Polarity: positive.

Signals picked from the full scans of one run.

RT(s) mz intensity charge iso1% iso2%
144 412.560 3.7e3 - - -
144 564.791 6.8e3 2 51 -
144 361.508 6.2e3 - - -
144 456.238 4.1e3 - - -
144 565.285 3.8e3 - - -
144 541.757 3.6e3 1 46 -
144 473.259 3.2e3 - - -
145 590.305 6.3e3 2 37 -
145 590.058 5.2e3 - - -
145 500.769 3.4e3 - - -
145 261.143 2.6e4 - - -
145 581.521 3.3e3 - - -
145 560.268 1.1e4 - - -
145 384.772 9.8e3 2 43 -
145 390.186 7.2e3 - - -
145 768.535 3.5e3 - - -
145 132.101 3.3e3 - - -
146 420.456 1.3e4 - - -
146 560.275 9.7e3 - - -
146 820.926 7.9e3 - - -
146 362.193 5.3e3 - - -
146 560.940 4.1e3 - - -
146 378.630 4.0e3 - - -
146 718.306 3.5e3 - - -
146 90.526 3.3e3 - - -
146 429.467 3.7e3 - - -
146 461.984 3.4e3 2 45 -
146 321.130 7.8e3 1 18 -
146 272.933 7.7e3 - - -
146 533.865 6.9e3 - - -
146 667.081 6.5e3 - - -
146 534.065 5.6e3 - - -
146 533.665 5.6e3 - - -
146 300.201 5.5e3 - - -
146 666.827 5.3e3 - - -
146 218.974 4.5e3 - - -
146 572.292 4.2e3 3 91 -
146 534.264 4.1e3 - - -
147 686.317 8.8e3 - - -
147 366.179 8.5e3 3 68 -
147 218.977 4.8e3 - - -
147 504.937 1.5e4 1 13 -
147 155.155 7.4e3 - - -
147 362.638 5.7e3 - - -
147 571.305 5.3e3 3 76 -
148 418.197 9.3e3 2 46 -
148 420.700 2.1e4 2 43 -
148 821.416 1.7e4 2 85 -
148 561.266 1.3e4 - - -
148 573.247 6.2e3 3 82 -
148 416.704 5.0e3 2 48 -
148 430.441 4.8e3 - - -
148 555.278 4.5e3 3 125 -
148 341.116 4.5e3 - - -
148 421.455 4.3e3 - - -
148 434.876 3.2e3 - - -
149 420.951 1.9e4 - - -
149 470.724 9.2e3 2 58 -
149 430.187 5.5e3 2 59 -
149 319.133 4.4e3 - - -
149 416.958 4.0e3 2 39 -
149 326.803 4.0e3 - - -
149 301.119 1.3e4 1 15 -
149 462.707 4.2e3 2 45 -
149 384.773 2.4e4 2 38 -
149 517.912 6.3e3 3 91 -
149 256.853 5.6e3 3 67 -
149 768.531 4.6e3 1 45 -
149 663.059 3.3e3 - - -
150 757.388 6.1e3 2 75 -
150 388.685 4.9e3 - - -
150 571.626 3.4e3 3 82 -
150 388.936 4.1e3 - - -
150 236.070 4.6e3 - - -
151 269.126 2.0e4 1 16 -
151 188.070 6.2e3 - - -
151 344.181 5.1e3 - - -
151 316.054 2.8e4 - - -
151 198.940 2.0e4 - - -
151 188.919 1.4e4 - - -
151 285.102 1.4e4 - - -
151 318.877 1.2e4 - - -
151 273.955 1.2e4 - - -
151 231.908 1.1e4 - - -
151 100.112 1.0e4 - - -
151 120.081 9.8e3 - - -
151 259.991 8.3e3 - - -
151 445.234 7.8e3 - - -
151 558.284 6.8e3 - - -
151 77.038 5.9e3 - - -
151 216.951 4.1e3 - - -
151 132.903 3.3e3 - - -
151 585.374 1.1e4 - - -
151 432.627 4.7e3 - - -
151 293.192 4.5e3 - - -
151 218.974 4.5e3 - - -
151 247.144 3.5e3 - - -
151 126.102 3.4e3 - - -
152 255.945 1.7e4 - - -
152 540.780 7.9e3 - - -
